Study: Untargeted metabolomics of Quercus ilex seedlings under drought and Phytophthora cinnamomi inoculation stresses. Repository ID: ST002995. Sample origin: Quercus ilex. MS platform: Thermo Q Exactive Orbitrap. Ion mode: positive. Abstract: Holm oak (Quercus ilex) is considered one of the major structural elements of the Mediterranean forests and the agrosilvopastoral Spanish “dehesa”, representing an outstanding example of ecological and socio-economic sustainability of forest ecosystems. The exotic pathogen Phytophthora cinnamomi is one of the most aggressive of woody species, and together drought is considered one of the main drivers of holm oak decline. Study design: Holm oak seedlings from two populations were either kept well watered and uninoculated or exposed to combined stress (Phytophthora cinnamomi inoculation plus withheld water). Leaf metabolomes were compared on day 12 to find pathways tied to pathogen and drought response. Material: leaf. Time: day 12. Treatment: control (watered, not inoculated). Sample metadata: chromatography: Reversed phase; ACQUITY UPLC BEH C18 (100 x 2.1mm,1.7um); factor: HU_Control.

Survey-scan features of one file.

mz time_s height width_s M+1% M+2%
505.204 410 2.1e6 3 38 -
487.195 410 1.6e6 3 32 -
103.070 410 1.4e6 3 - -
131.049 410 4.6e6 6 11 -
492.243 410 2.0e6 5 - -
525.362 410 1.7e6 3 26 -
569.128 410 1.4e6 3 26 -
417.153 410 1.3e6 6 27 -
545.163 411 2.8e6 4 - -
179.070 411 1.8e6 6 - -
497.198 412 8.8e6 4 26 -
537.193 412 5.3e6 3 24 -
177.163 412 7.8e6 3 15 -
225.148 412 6.0e6 3 14 -
195.174 412 5.6e6 3 14 -
455.224 412 4.2e6 3 20 -
547.344 412 1.5e6 7 34 -
401.286 412 9.3e6 4 21 -
413.214 412 3.8e6 3 23 -
593.255 413 9.8e6 3 32 6
588.300 413 3.1e6 3 28 -
244.190 413 2.6e6 3 16 -
415.195 413 2.3e6 4 22 -
533.128 413 2.0e6 3 30 -
571.273 413 1.9e6 3 27 -
305.114 413 1.7e6 3 33 -
493.206 413 1.6e6 3 27 -
563.211 413 1.6e6 3 32 -
295.187 413 1.4e6 3 - -
249.146 413 1.1e7 3 14 -
555.110 413 1.5e6 3 - -
251.127 413 1.3e6 4 - -
515.188 413 9.7e6 3 27 6
291.120 413 2.6e6 4 20 -
283.153 413 2.3e6 3 20 -
272.221 413 2.2e6 3 - -
163.111 413 2.2e6 4 - -
585.193 413 1.8e6 3 36 -
510.232 413 3.2e6 3 30 -
233.117 413 3.0e6 3 15 -
